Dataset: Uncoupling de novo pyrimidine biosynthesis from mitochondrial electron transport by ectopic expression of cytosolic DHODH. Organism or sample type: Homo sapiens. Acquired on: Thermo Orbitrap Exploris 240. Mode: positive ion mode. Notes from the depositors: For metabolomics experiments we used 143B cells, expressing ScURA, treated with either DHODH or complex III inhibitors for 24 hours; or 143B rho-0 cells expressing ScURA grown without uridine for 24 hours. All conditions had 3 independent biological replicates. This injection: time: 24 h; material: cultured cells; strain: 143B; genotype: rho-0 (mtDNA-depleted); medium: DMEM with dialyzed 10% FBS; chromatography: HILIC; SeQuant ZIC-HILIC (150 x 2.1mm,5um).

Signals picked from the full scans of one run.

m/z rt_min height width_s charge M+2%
253.128 1.55 4.8e5 3 - -
228.123 1.55 4.8e5 3 - -
218.139 1.55 4.7e5 7 - -
226.144 1.55 4.4e5 5 - -
204.123 1.55 4.1e5 4 - -
202.144 1.55 4.1e5 5 - -
233.150 1.55 3.8e5 6 - -
232.154 1.55 3.5e5 4 - -
196.097 1.55 3.4e5 4 - -
192.159 1.55 3.3e5 3 - -
260.149 1.55 2.5e5 4 - -
258.170 1.55 2.4e5 14 - -
153.091 1.55 2.4e5 10 - -
230.139 1.55 2.4e5 10 - -
200.128 1.55 2.3e5 7 - -
168.102 1.55 2.2e5 3 - -
216.123 1.55 2.1e5 11 - -
160.133 1.55 2.1e5 4 - -
222.113 1.55 2.0e5 4 - -
152.107 1.55 2.0e5 11 - -
132.102 1.55 1.9e5 11 - -
199.096 1.55 1.8e5 5 - -
212.128 1.55 1.8e5 4 - -
219.113 1.55 1.8e5 8 - -
214.144 1.55 1.8e5 4 - -
180.138 1.55 1.6e5 7 - -
201.112 1.55 1.6e5 4 - -
155.154 1.55 1.5e5 134 - -
142.123 1.55 1.4e5 7 - -
229.155 1.56 9.8e5 4 - -
186.112 1.56 6.8e5 6 - -
557.286 1.56 5.2e5 23 - -
129.055 1.56 4.8e5 7 - -
284.197 1.56 3.5e5 13 - -
214.107 1.56 2.7e5 5 - -
198.112 1.56 2.6e5 5 - -
189.123 1.56 2.3e5 6 - -
101.071 1.56 2.1e5 10 - -
187.144 1.56 1.9e5 7 - -
156.102 1.56 1.8e5 7 - -
202.086 1.56 1.8e5 5 - -
257.150 1.56 1.7e5 6 - -
164.071 1.56 1.4e5 7 - -
226.107 1.56 1.3e5 8 - -
194.118 1.58 7.2e5 28 - -
369.352 1.58 5.0e5 18 1 -
323.089 1.58 4.9e5 11 - -
156.981 1.58 2.8e5 23 - -
353.116 1.58 2.2e5 5 - -
72.081 1.58 1.9e5 32 - -
213.094 1.58 1.3e5 4 - -
86.060 1.60 3.3e5 30 - -
146.096 1.60 1.6e5 6 - -
144.982 1.60 1.4e5 21 - -
160.097 1.60 1.4e5 11 - -
461.273 1.60 1.4e5 4 - -
401.195 1.60 1.1e5 6 - -
386.254 1.60 9.0e4 5 - -
154.086 1.60 8.4e4 10 - -
128.071 1.60 8.0e4 16 - -
393.291 1.60 7.4e4 19 - -
74.096 1.61 1.0e6 19 - -
158.096 1.61 2.3e5 11 - -
269.099 1.61 2.1e5 18 - -
111.092 1.61 1.4e5 32 - -
160.112 1.61 9.9e4 9 - -
89.107 1.61 7.9e4 28 - -
157.988 1.61 7.8e4 19 - -
168.123 1.63 3.1e5 16 - -
216.066 1.63 2.0e5 32 - -
289.249 1.63 1.4e5 7 - -
120.066 1.63 7.8e4 13 - -
798.542 1.63 5.5e4 26 - -
172.097 1.64 6.1e5 16 - -
184.097 1.64 2.2e5 10 - -
70.065 1.64 1.2e5 24 - -
271.227 1.64 1.1e5 32 - -
122.081 1.64 1.0e5 7 - -
142.086 1.64 1.0e5 15 - -
359.327 1.64 9.1e4 5 - -
413.266 1.64 6.9e4 36 - -
387.159 1.64 6.5e4 8 - -
193.095 1.64 5.9e4 18 - -
214.091 1.66 7.9e5 24 - -
166.107 1.66 1.2e5 41 - -
102.091 1.66 8.6e4 31 - -
689.560 1.66 7.3e4 13 - -
273.091 1.66 7.0e4 6 - -
329.097 1.66 6.5e4 8 - -
242.100 1.67 9.5e5 8 1 -
202.107 1.67 4.7e5 10 - -
156.081 1.67 3.1e5 9 - -
227.175 1.67 1.3e5 11 - -
100.039 1.67 1.3e5 22 - -
236.073 1.67 1.1e5 31 - -
138.091 1.67 1.1e5 14 - -
271.075 1.67 9.9e4 15 - -
315.159 1.67 9.1e4 19 - -
176.971 1.67 8.8e4 15 - -
266.013 1.67 7.7e4 14 - -
